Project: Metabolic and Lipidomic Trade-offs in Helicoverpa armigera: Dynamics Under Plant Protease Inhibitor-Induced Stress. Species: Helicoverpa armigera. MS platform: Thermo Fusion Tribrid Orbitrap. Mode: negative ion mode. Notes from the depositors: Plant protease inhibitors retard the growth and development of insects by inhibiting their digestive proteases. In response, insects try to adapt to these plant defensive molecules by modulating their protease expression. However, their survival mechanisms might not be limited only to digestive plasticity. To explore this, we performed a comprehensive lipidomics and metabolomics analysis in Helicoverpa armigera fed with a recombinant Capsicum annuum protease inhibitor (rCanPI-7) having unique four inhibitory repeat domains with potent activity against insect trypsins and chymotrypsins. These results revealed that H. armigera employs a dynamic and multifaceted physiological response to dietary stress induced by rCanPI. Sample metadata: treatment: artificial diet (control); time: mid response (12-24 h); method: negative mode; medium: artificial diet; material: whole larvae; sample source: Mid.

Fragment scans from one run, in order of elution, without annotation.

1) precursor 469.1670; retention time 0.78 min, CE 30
93.0456 3
112.9854 4
128.0716 5
137.0355 5
154.0622 100
155.0589 7
155.0654 41

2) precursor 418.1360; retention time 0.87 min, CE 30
76.0154 6
78.9589 7
104.0352 100
112.9856 6
135.0012 5
174.8707 6
215.1698 7
299.9618 7

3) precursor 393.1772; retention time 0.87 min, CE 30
78.9589 100
96.9696 25

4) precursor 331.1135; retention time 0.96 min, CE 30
129.0921 7
137.0354 7
139.1123 6
154.0621 100
155.1076 4
157.1233 4
171.1028 18
195.1392 11
199.1344 7
200.1376 4
201.1134 14
203.1185 3
208.1530 3
211.1343 4
212.1379 4
229.1452 6
277.2188 4
295.2269 4
311.2231 5
313.2387 43
329.2337 40

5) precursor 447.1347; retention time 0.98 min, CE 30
84.0358 6
107.0744 5
152.9959 7
174.9565 7
299.2145 7
447.1348 100

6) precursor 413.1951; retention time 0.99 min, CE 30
171.1029 8
172.9235 6
329.2335 100
374.4091 6

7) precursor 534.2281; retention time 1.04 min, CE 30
100.9335 100
158.9754 44

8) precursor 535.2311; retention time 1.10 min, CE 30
100.9336 100
101.9337 46
158.9755 37
159.9759 22
228.7873 5
368.0394 5
463.9136 5

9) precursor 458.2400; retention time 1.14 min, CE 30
154.0622 100
201.9563 39
222.9879 38
244.0319 67
366.9824 43

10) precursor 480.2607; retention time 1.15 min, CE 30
84.0090 100
86.0212 17
128.1223 18
133.0316 20
148.8189 30
148.8244 36
148.8302 85
148.8374 47
148.8433 35
148.8488 39
165.1900 18
175.0430 18
176.0260 20
269.1742 18
281.6900 19
282.0011 19
336.7584 19
395.3824 21
418.1616 21

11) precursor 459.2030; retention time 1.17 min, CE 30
102.9566 79
122.0285 74
123.8809 76
213.8736 68
222.9834 100
235.0397 70
454.0159 70

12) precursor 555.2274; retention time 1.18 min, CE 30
100.9336 100
128.8547 10
148.8127 15
148.8210 25
148.8299 49
148.8394 43
148.8481 31
148.8566 20
148.8638 14
158.9756 60
162.7983 10
178.7844 10
273.7388 12
365.2156 13
430.9551 12
489.3881 11
516.8851 11

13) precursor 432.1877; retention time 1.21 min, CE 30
81.8993 38
102.1017 38
112.9852 64
140.9179 37
169.8819 41
317.9844 46
356.1736 64
372.7715 37
386.1815 43
396.2477 100

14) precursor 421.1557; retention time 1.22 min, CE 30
110.9211 26
127.0511 74
145.0616 100
157.0301 30
167.9294 25
351.8748 25

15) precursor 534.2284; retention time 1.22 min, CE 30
96.9486 8
100.9335 100
158.9754 43
181.9898 8
209.2476 8
238.7679 9
248.0413 9
310.7201 9
328.3056 10
370.3253 8
449.0674 9
467.2313 9

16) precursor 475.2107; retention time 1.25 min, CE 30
89.0243 100
92.0765 5
461.4809 5

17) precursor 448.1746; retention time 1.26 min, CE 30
93.8692 71
112.9855 100
128.9699 67
172.1161 80
233.8585 82
311.2229 95
390.2270 58

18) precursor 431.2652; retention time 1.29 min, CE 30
100.9337 12
177.0773 10
183.0301 11
355.1681 100
385.1792 80
395.2441 45
417.1415 11

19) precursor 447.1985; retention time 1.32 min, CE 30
112.9855 75
116.0583 16
174.7936 15
174.9561 88
311.2224 100
405.4913 15
407.3040 15

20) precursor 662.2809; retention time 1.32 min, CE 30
77.9135 8
78.9588 17
99.0099 8
123.9011 6
148.8102 10
148.8161 12
148.8219 15
148.8273 16
148.8341 43
148.8391 11
148.8458 13
148.8515 12
148.8574 11
152.9958 100
153.9991 16
171.0065 63
280.2353 10
352.7353 8
373.1187 7
434.2408 14
594.2766 30
662.2786 9

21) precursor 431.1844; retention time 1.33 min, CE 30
100.9297 22
100.9337 22
102.0861 19
139.0602 20
158.9773 23
180.9507 19
355.1679 69
381.1816 22
385.1791 100
395.2439 50

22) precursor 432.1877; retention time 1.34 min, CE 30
86.9057 58
112.9854 67
313.2383 100
398.7438 53

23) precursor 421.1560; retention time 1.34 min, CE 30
145.0620 100
215.8260 58
285.8390 66
353.2457 96
364.1115 65
375.2490 88

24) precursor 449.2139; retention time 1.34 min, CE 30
112.9856 49
129.0919 11
136.9331 4
140.0971 4
152.9957 5
157.8561 4
223.0951 11
223.1315 7
297.1526 23
313.2388 100
317.2100 10
335.2204 48
359.0470 4
372.7773 4

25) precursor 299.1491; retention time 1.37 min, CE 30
119.9235 3
138.8288 3
148.8132 2
157.0958 3
185.0075 8
185.0164 4
299.1464 100

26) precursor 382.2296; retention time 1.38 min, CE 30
129.0919 13
130.0951 9
133.1402 3
183.1388 5
184.1422 10
201.1130 5
202.1164 10
223.0954 7
223.1309 5
224.0981 11
224.1348 7
224.7934 3
235.1151 3
278.2213 6
296.2311 10
297.1532 17
298.1563 9
302.2482 4
313.2373 5
314.2419 100
318.2130 13
336.2234 9
352.2505 5
373.0978 4

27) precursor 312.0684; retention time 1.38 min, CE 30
99.9257 100
139.1127 12
140.1160 16
154.0622 5
171.1029 26
172.1059 41
176.0438 7
176.8547 4
182.1271 5
183.1390 6
185.1185 6
186.1216 10
197.1177 9
198.1216 14
200.1372 9
201.1132 5
202.1169 5
211.1335 13
212.1374 29
224.1736 6
250.2259 8
276.2050 11
294.2159 54
302.2063 5

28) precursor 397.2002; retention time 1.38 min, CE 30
102.0423 3
111.8481 4
129.0916 5
148.8105 4
148.8165 6
148.8225 7
148.8279 5
148.8349 16
148.8408 6
148.8465 4
148.8522 5
171.1024 4
183.1385 9
201.1132 20
277.2167 4
295.1214 3
295.2272 7
313.2177 4
313.2386 100

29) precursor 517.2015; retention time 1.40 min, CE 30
83.0192 7
112.9855 88
126.9049 9
153.1447 7
223.0950 29
282.0634 8
297.1530 33
299.1993 7
313.2383 100
317.2096 19
335.2208 99
349.8637 8
381.2272 14
394.6597 8
499.1958 9

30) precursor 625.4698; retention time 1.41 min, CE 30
100.9339 5
152.9954 6
161.0858 5
186.8726 5
269.8160 5
294.3365 6
311.1693 10
311.2231 26
313.2388 100
334.2979 5
475.3437 5

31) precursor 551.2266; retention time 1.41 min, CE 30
93.0974 6
100.9335 100
101.9337 38
114.8948 5
158.9755 37
159.9760 18
212.7629 5
542.5197 6
546.1739 5

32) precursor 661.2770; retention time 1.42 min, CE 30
78.9589 16
152.9958 100
171.0064 84
191.9818 3
227.0326 4
241.0123 5
277.2177 17
279.2328 17
315.0493 10
433.2358 18
589.5303 3
593.2742 22
661.2801 4

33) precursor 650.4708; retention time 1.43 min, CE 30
120.8881 12
126.0382 13
131.9858 15
154.1453 13
223.0950 49
224.0980 20
224.1606 14
280.2274 13
313.2389 100
314.2416 74
317.2094 22
318.2137 20
335.2209 46
336.2236 33
408.9972 13
528.8650 14
595.6437 16

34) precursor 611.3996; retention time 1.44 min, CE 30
86.8016 3
173.4873 14
187.7535 3
223.6432 3
297.1532 100
326.4062 3

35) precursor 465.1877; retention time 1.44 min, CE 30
112.9853 14
147.8686 7
154.1950 8
223.0953 25
267.2622 7
281.2500 8
313.2388 100
317.2094 15
325.8639 8
335.2206 25
370.6964 7

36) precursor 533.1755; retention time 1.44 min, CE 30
112.9855 51
127.0243 11
148.8086 11
148.8142 16
148.8199 18
148.8259 20
148.8316 57
148.8384 19
148.8436 22
148.8499 21
223.0959 27
276.7113 10
313.2385 100
317.2098 20
335.2218 44
355.7281 12
381.2268 12
426.2748 11
442.0081 10
497.4177 10

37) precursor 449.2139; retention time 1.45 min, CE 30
112.9855 38
129.0919 3
195.0994 3
201.1136 5
223.0953 39
252.2052 4
295.2281 5
297.1543 10
299.1991 5
313.2176 5
313.2386 100
317.2104 12
335.2207 36

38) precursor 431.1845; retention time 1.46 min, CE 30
88.0433 68
158.9778 100
194.1614 74
237.1384 71
280.2727 73
406.2225 75

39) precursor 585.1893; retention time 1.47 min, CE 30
112.9856 100
148.8140 22
148.8221 30
148.8318 50
148.8415 32
148.8505 25
148.8604 11
148.8770 15
160.0580 10
223.0951 11
248.8791 11
297.1522 13
313.2382 45
319.2083 11
334.7842 12
335.2202 53
381.2248 32
391.9175 14
395.2476 12
431.9900 12
510.1510 11
515.0090 11
543.4802 11

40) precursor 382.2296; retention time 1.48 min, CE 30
75.9621 4
80.0914 4
112.1459 5
189.0749 5
193.0850 6
201.1132 11
202.1166 15
223.0955 23
224.0473 4
224.0982 19
224.1353 5
260.0096 5
296.2313 8
297.1534 18
300.2027 6
314.2419 100
318.2135 15
325.9338 5
336.2227 6
352.2503 6
